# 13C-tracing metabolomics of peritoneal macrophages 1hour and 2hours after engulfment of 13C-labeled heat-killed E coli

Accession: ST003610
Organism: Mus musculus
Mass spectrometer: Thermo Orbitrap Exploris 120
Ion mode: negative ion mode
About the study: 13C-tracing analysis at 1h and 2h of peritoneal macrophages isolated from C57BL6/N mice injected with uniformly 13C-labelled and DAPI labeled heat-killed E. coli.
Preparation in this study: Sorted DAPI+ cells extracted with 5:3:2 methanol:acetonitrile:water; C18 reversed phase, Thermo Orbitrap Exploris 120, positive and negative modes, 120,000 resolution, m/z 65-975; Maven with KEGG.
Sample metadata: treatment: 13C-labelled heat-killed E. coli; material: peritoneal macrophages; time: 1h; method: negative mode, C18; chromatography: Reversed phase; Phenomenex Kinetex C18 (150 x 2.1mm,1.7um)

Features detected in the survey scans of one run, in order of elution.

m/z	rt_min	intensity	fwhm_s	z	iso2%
178.067	2.87	1.2e5	2	-	-
712.987	2.87	1.0e5	3	-	-
769.557	2.87	1.0e5	5	-	-
741.505	2.87	7.5e4	2	-	-
799.551	2.87	1.3e5	7	-	-
714.508	2.87	9.7e4	5	-	-
527.254	2.87	8.2e4	2	-	-
657.461	2.87	8.2e4	8	-	-
469.284	2.88	1.0e5	2	-	-
816.531	2.88	9.7e4	8	-	-
727.547	2.88	9.0e4	7	-	-
129.019	2.88	6.9e4	1	-	-
127.341	2.88	1.6e5	2	-	-
539.390	2.88	1.5e5	7	1	-
180.034	2.88	1.2e5	17	-	-
699.979	2.88	1.1e5	5	-	-
579.358	2.88	1.1e5	7	-	-
713.494	2.88	7.9e4	3	-	-
647.306	2.89	3.3e5	62	-	-
669.299	2.89	1.3e5	25	-	-
868.607	2.89	1.1e5	7	-	-
525.357	2.89	1.0e5	15	-	-
686.468	2.89	1.0e5	4	-	-
305.249	2.89	1.0e5	2	-	-
687.980	2.89	9.7e4	5	-	-
773.634	2.89	9.1e4	6	-	-
443.233	2.89	8.6e4	3	-	-
501.229	2.89	6.9e4	3	-	-
661.560	2.89	2.9e5	2	1	-
390.297	2.89	9.9e4	4	-	-
147.019	2.89	9.1e4	3	-	-
515.362	2.89	8.2e4	2	-	-
714.426	2.89	7.6e4	2	-	-
103.040	2.89	6.9e4	1	-	-
169.834	2.90	1.6e5	3	-	-
389.286	2.90	1.4e5	7	-	-
798.557	2.90	1.0e5	2	-	-
98.025	2.90	7.6e4	3	-	-
583.399	2.90	8.9e4	4	-	-
101.024	2.90	6.7e4	1	-	-
112.986	2.91	7.5e5	10	-	-
375.301	2.91	8.6e4	5	-	-
178.913	2.91	6.8e4	4	-	-
899.602	2.91	1.7e5	4	1	-
242.176	2.91	1.0e5	5	-	-
268.059	2.91	8.9e4	3	-	-
336.966	2.91	8.0e4	2	-	-
509.337	2.91	3.5e5	52	1	45
699.476	2.91	1.4e5	7	-	-
65.014	2.91	1.3e5	3	-	-
91.816	2.91	1.2e5	9	-	-
680.477	2.91	1.1e5	15	-	-
787.532	2.91	1.1e5	3	-	-
519.259	2.91	9.3e4	5	-	-
539.326	2.91	8.3e4	5	-	-
509.330	2.92	2.0e5	31	1	80
127.341	2.92	1.7e5	7	-	-
685.965	2.92	1.0e5	2	-	-
112.015	2.92	1.0e5	7	-	-
764.523	2.92	9.2e4	5	-	-
365.232	2.92	7.8e4	2	-	-
611.330	2.92	6.8e4	3	-	-
365.280	2.92	5.1e5	5	-	-
160.038	2.92	1.3e5	7	-	-
889.580	2.92	9.9e4	5	-	-
398.258	2.92	8.1e4	4	-	-
240.077	2.92	7.6e4	2	-	-
738.521	2.92	7.3e4	3	-	-
417.172	2.93	1.1e5	7	-	-
144.041	2.93	1.0e5	11	-	-
275.049	2.93	8.8e4	2	-	-
411.288	2.93	8.4e4	4	-	-
547.235	2.94	9.3e4	14	-	-
773.634	2.94	7.2e4	4	-	-
423.252	2.94	7.0e4	2	-	-
149.995	2.94	1.6e5	5	-	-
97.328	2.94	1.1e5	4	-	-
389.286	2.94	9.9e4	3	-	-
740.500	2.94	9.7e4	9	-	-
699.979	2.94	9.4e4	4	-	-
510.393	2.94	7.7e4	1	-	-
629.368	2.95	1.8e5	8	-	-
365.290	2.95	1.4e5	2	-	-
353.032	2.95	1.1e5	4	-	-
849.643	2.95	1.0e5	8	-	-
341.167	2.95	9.8e4	6	-	-
425.186	2.95	1.6e5	14	-	-
446.171	2.95	1.0e5	4	-	-
367.246	2.96	3.2e5	10	-	-
780.568	2.96	1.2e5	4	-	-
547.422	2.96	1.1e5	9	-	-
725.494	2.96	9.8e4	2	-	-
501.230	2.96	7.3e4	1	-	-
817.580	2.96	7.1e4	2	-	-
365.253	2.96	5.5e5	3	-	-
681.553	2.96	2.9e5	4	-	-
248.973	2.96	1.9e5	18	-	-
779.577	2.96	1.1e5	10	-	-
579.358	2.96	8.4e4	2	-	-
667.314	2.96	7.4e4	3	-	-
725.531	2.96	6.7e4	5	-	-
125.899	2.96	8.9e4	7	-	-
89.024	2.96	7.3e4	4	-	-
769.516	2.96	7.2e4	3	-	-
752.611	2.96	6.9e4	2	-	-
469.309	2.97	1.4e5	1	-	-
365.295	2.97	1.2e5	4	-	-
199.007	2.97	1.2e5	5	-	-
458.261	2.97	1.2e5	8	-	-
457.275	2.97	1.1e5	7	-	-
97.328	2.97	1.0e5	5	-	-
650.521	2.97	9.6e4	2	-	-
146.035	2.97	7.6e4	6	-	-
868.607	2.97	1.4e5	2	-	-
811.532	2.97	1.3e5	4	-	-
148.994	2.97	1.1e5	14	-	-
734.435	2.97	1.0e5	17	-	-
481.116	2.97	9.8e4	3	-	-
699.516	2.97	7.9e4	4	-	-
798.558	2.97	7.7e4	3	-	-
577.264	2.97	7.4e4	2	-	-
772.529	2.97	7.3e4	3	-	-
367.256	2.98	4.9e5	6	-	-
603.352	2.98	2.1e5	3	-	-
844.644	2.98	1.4e5	17	-	-
790.539	2.98	1.3e5	8	-	-
511.350	2.98	1.2e5	2	-	-
705.571	2.98	1.1e5	7	-	-
341.168	2.98	1.1e5	5	-	-
178.067	2.98	1.0e5	5	-	-
338.237	2.98	1.0e5	6	-	-
275.049	2.98	9.7e4	2	-	-
795.531	2.98	9.0e4	9	-	-
736.988	2.98	8.5e4	2	-	-
166.994	2.98	7.6e4	3	-	-
363.249	2.98	7.3e4	2	-	-
80.280	2.98	6.9e4	5	-	-
561.438	2.98	2.0e5	3	-	-
745.558	2.98	1.0e5	7	-	-
615.371	2.98	9.4e4	3	-	-
729.626	2.99	5.6e5	3	1	23
65.059	2.99	3.5e5	2	-	-
714.508	2.99	1.2e5	4	-	-
803.556	2.99	9.7e4	7	-	-
315.189	2.99	9.1e4	2	-	-
484.331	2.99	8.4e4	11	-	-
538.396	2.99	8.3e4	3	-	-
511.473	2.99	6.0e5	2	1	-
83.025	2.99	1.6e5	2	-	-
301.239	2.99	1.4e5	2	-	-
268.059	2.99	8.1e4	3	-	-
171.832	2.99	7.5e4	6	-	-
417.341	3.00	5.3e5	4	-	-
495.318	3.00	2.5e5	2	-	-
313.192	3.00	2.3e5	3	-	-
344.170	3.00	1.2e5	5	-	-
125.900	3.00	1.1e5	7	-	-
591.343	3.00	1.1e5	3	-	-
345.174	3.00	1.0e5	3	-	-
65.170	3.00	1.0e5	2	-	-
613.560	3.00	9.1e4	3	-	-
847.564	3.00	8.2e4	4	-	-
336.966	3.00	7.9e4	7	-	-
153.871	3.00	6.7e4	1	-	-
511.339	3.00	1.5e5	2	-	-
147.959	3.00	1.4e5	2	-	-
687.981	3.00	1.0e5	7	-	-
147.019	3.00	9.6e4	10	-	-
114.020	3.00	9.3e4	12	-	-
468.282	3.00	8.1e4	3	-	-
365.230	3.00	8.0e4	9	-	-
519.258	3.01	1.4e5	4	-	-
374.132	3.01	9.8e4	2	-	-
365.250	3.01	5.9e5	6	-	-
349.073	3.01	9.7e4	9	-	-
446.171	3.01	7.3e4	3	-	-
127.341	3.02	1.6e5	2	-	-
575.249	3.02	1.1e5	11	-	-
423.145	3.02	9.1e4	4	-	-
790.539	3.02	8.4e4	2	-	-
375.286	3.02	7.3e4	3	-	-
369.268	3.03	6.3e5	7	-	-
389.296	3.03	1.7e5	8	-	-
134.891	3.03	1.3e5	21	-	-
724.487	3.03	1.2e5	3	-	-
792.576	3.03	1.0e5	15	-	-
396.296	3.03	9.6e4	10	-	-
337.018	3.03	8.8e4	6	-	-
395.239	3.03	7.3e4	3	-	-
377.237	3.03	3.7e5	2	-	-
126.905	3.03	1.0e5	21	-	-
682.547	3.03	1.0e5	10	-	-
311.981	3.03	7.4e4	3	-	-
588.359	3.03	7.1e4	2	-	-
88.004	3.04	1.1e5	3	-	-
112.015	3.04	9.6e4	6	-	-
445.256	3.04	1.1e5	14	-	-
313.165	3.04	8.4e4	2	-	-
818.591	3.04	7.2e4	3	-	-
351.069	3.04	6.8e4	2	-	-
365.253	3.05	4.7e5	2	-	-
573.485	3.05	3.9e5	6	-	-
146.997	3.05	2.5e5	12	-	-
755.641	3.05	1.6e5	2	-	-
575.482	3.05	1.5e5	5	-	-
91.816	3.05	9.7e4	3	-	-
510.340	3.05	8.2e4	5	-	-
443.269	3.05	8.1e4	7	-	-
718.530	3.05	7.9e4	8	-	-
842.592	3.05	6.8e4	3	-	-
724.520	3.05	2.1e5	15	-	-
127.341	3.05	1.6e5	2	-	-
824.647	3.05	1.4e5	9	-	-
80.280	3.05	7.1e4	8	-	-
91.567	3.05	6.9e4	5	-	-
134.897	3.05	3.1e5	3	-	-
591.342	3.05	1.4e5	3	-	-
341.169	3.05	1.2e5	2	-	-
362.283	3.05	9.5e4	2	-	-
811.532	3.05	7.6e4	3	-	-
97.328	3.05	7.5e4	2	-	-
816.531	3.05	7.3e4	3	-	-
845.629	3.05	6.8e4	2	-	-
514.358	3.06	3.8e5	57	-	-
465.308	3.06	1.0e5	8	-	-
723.480	3.06	8.8e4	4	-	-
666.319	3.06	7.6e4	2	-	-
631.365	3.06	6.7e4	2	-	-
125.900	3.06	1.3e5	9	-	-
685.964	3.06	1.2e5	1	-	-
96.020	3.06	9.3e4	6	-	-
278.188	3.06	8.0e4	6	-	-
887.562	3.06	7.7e4	5	-	-
577.264	3.06	7.0e4	2	-	-
574.478	3.07	3.0e5	5	-	-
367.247	3.07	2.3e5	6	-	-
157.863	3.07	1.9e5	4	-	-
724.487	3.07	1.5e5	2	1	-
850.469	3.07	1.3e5	11	-	-
160.868	3.07	1.2e5	4	-	-
268.059	3.07	9.0e4	2	-	-
481.116	3.07	7.9e4	2	-	-
80.975	3.07	9.7e4	15	-	-
375.301	3.07	8.5e4	5	-	-
341.137	3.07	6.9e4	2	-	-
174.840	3.07	6.7e4	3	-	-
192.083	3.08	1.0e5	2	-	-
365.279	3.08	5.0e5	3	-	-
714.508	3.08	9.8e4	4	-	-
377.298	3.08	9.7e4	9	-	-
127.341	3.09	1.8e5	2	-	-
547.422	3.09	1.1e5	8	-	-
329.288	3.09	1.0e5	11	-	-
255.088	3.09	9.5e4	3	-	-
515.362	3.09	7.9e4	2	-	-
307.264	3.09	4.1e5	2	-	-
509.386	3.09	3.7e5	29	-	-
91.317	3.09	2.7e5	6	-	-
365.285	3.09	2.5e5	12	-	-
439.301	3.09	1.6e5	5	-	-
343.241	3.09	1.3e5	1	-	-
715.424	3.09	1.2e5	2	-	-
307.195	3.09	9.9e4	1	-	-
160.943	3.09	9.7e4	2	-	-
637.560	3.09	9.5e4	1	-	-
723.981	3.09	9.2e4	2	-	-
582.404	3.09	9.2e4	4	-	-
662.378	3.09	8.7e4	4	-	-
383.257	3.09	7.6e4	2	-	-
248.582	3.09	1.3e5	26	-	-
484.331	3.09	9.4e4	8	-	-
275.049	3.09	7.5e4	6	-	-
127.341	3.10	1.6e5	2	-	-
411.288	3.10	1.4e5	8	-	-
168.989	3.10	9.1e4	18	-	-
305.216	3.10	7.3e4	7	-	-
817.580	3.10	7.3e4	3	-	-
348.093	3.10	7.2e4	2	-	-
365.250	3.10	5.0e5	9	1	-
134.897	3.10	2.8e5	3	-	-
154.869	3.10	2.0e5	3	-	-
489.265	3.10	9.5e4	4	-	-
753.590	3.10	8.1e4	4	-	-
657.457	3.10	7.6e4	5	-	-
75.009	3.10	7.1e4	3	-	-
851.472	3.10	7.0e4	2	-	-
313.165	3.10	7.0e4	4	-	-
587.326	3.10	6.6e4	4	-	-
565.245	3.11	1.0e5	2	-	-
345.175	3.11	8.7e4	4	-	-
96.020	3.11	8.4e4	2	-	-
446.171	3.11	7.9e4	3	-	-
465.318	3.11	1.3e5	5	-	-
586.532	3.11	8.7e4	3	-	-
178.067	3.11	8.3e4	3	-	-
75.284	3.12	2.4e5	25	-	-
631.365	3.12	9.2e4	2	-	-
311.981	3.12	8.5e4	5	-	-
83.025	3.12	4.1e5	1	-	-
579.358	3.12	9.3e4	9	-	-
127.841	3.12	8.3e4	6	-	-
277.058	3.12	7.1e4	8	-	-
80.917	3.13	7.0e5	91	-	-
369.268	3.13	5.5e5	6	-	-
509.329	3.13	1.8e5	6	-	-
121.016	3.13	1.1e5	22	-	-
727.548	3.13	7.4e4	5	-	-
278.055	3.13	1.6e5	6	-	-
645.131	3.13	9.9e4	1	1	-
457.275	3.13	7.8e4	7	-	-
844.607	3.13	7.6e4	3	-	-
366.222	3.14	9.5e4	10	-	-
481.116	3.14	8.8e4	3	-	-
375.286	3.14	7.1e4	4	-	-
367.247	3.14	2.2e5	7	-	-
379.244	3.14	1.3e5	8	-	-
365.294	3.14	1.0e5	3	-	-
715.423	3.14	9.0e4	7	-	-
510.339	3.14	8.0e4	5	-	-
651.516	3.14	7.9e4	3	-	-
199.007	3.14	6.9e4	2	-	-
659.379	3.14	3.3e5	67	-	-
127.341	3.14	1.6e5	2	-	-
392.317	3.14	9.0e4	10	-	-
269.249	3.15	2.5e5	2	-	-
725.493	3.15	9.5e4	5	-	-
335.021	3.15	1.9e5	13	-	-
341.169	3.15	1.2e5	4	-	-
134.891	3.15	1.2e5	1	-	-
402.142	3.15	1.1e5	16	-	-
91.816	3.15	9.8e4	2	-	-
337.019	3.15	7.3e4	2	-	-
811.532	3.15	7.1e4	2	-	-
464.315	3.16	3.5e5	9	-	-
134.898	3.16	2.1e5	3	-	-
681.543	3.16	1.3e5	2	-	-
180.034	3.16	1.2e5	10	-	-
591.342	3.16	1.1e5	2	-	-
845.631	3.16	9.3e4	5	-	-
818.591	3.16	9.0e4	5	-	-
850.491	3.16	8.5e4	3	-	-
538.378	3.16	8.4e4	3	-	-
773.534	3.16	7.2e4	3	-	-
133.992	3.16	6.7e4	3	-	-
573.323	3.16	1.4e5	11	-	-
501.248	3.16	9.2e4	3	-	-
769.557	3.16	8.0e4	5	-	-
769.515	3.16	6.9e4	2	-	-
705.571	3.17	1.3e5	6	-	-
202.997	3.17	8.7e4	1	-	-
185.075	3.17	7.4e4	2	-	-
369.268	3.18	4.6e5	2	-	-
565.245	3.18	8.2e4	7	-	-
375.286	3.18	7.6e4	5	-	-
336.966	3.18	7.2e4	4	-	-
395.239	3.18	6.9e4	2	-	-
817.535	3.18	6.8e4	5	-	-
307.195	3.18	6.7e4	7	-	-
650.521	3.18	1.0e5	10	-	-
728.560	3.18	7.9e4	7	-	-
134.891	3.18	1.3e5	3	-	-
808.503	3.18	7.6e4	7	-	-
365.245	3.19	2.0e5	3	1	103
511.339	3.19	1.6e5	4	-	-
515.362	3.19	7.3e4	3	-	-
65.482	3.19	6.6e4	11	-	-
479.118	3.19	1.9e5	10	-	-
503.209	3.19	1.1e5	13	-	-
173.046	3.19	8.4e4	8	-	-
242.176	3.19	7.1e4	2	-	-
559.308	3.19	6.8e4	2	-	-
402.142	3.20	1.1e5	4	-	-
411.234	3.20	9.9e4	16	-	-
375.301	3.20	7.1e4	9	-	-
245.103	3.20	1.0e5	6	-	-
793.558	3.20	8.2e4	6	-	-
446.171	3.21	1.1e5	7	-	-
804.549	3.21	7.4e4	2	-	-
217.854	3.21	7.4e4	4	-	-
114.020	3.21	7.4e4	4	-	-
167.837	3.21	1.5e5	2	-	-
417.322	3.21	1.1e5	2	-	-
147.019	3.21	9.9e4	18	-	-
680.478	3.21	9.8e4	23	-	-
276.058	3.22	3.1e5	40	-	-
422.150	3.22	1.6e5	8	-	-
161.914	3.22	1.4e5	4	-	-
587.324	3.22	1.1e5	2	-	-
348.093	3.22	1.0e5	6	-	-
151.874	3.22	1.0e5	34	-	-
445.256	3.22	1.0e5	17	-	-
699.978	3.22	9.4e4	2	-	-
604.354	3.22	8.4e4	6	-	-
662.378	3.22	7.0e4	1	-	-
78.919	3.22	5.2e5	4	-	-
798.558	3.22	9.7e4	13	-	-
740.538	3.22	8.4e4	2	-	-
588.359	3.22	7.0e4	1	-	-
160.943	3.22	7.0e4	3	-	-
769.557	3.22	6.8e4	4	-	-
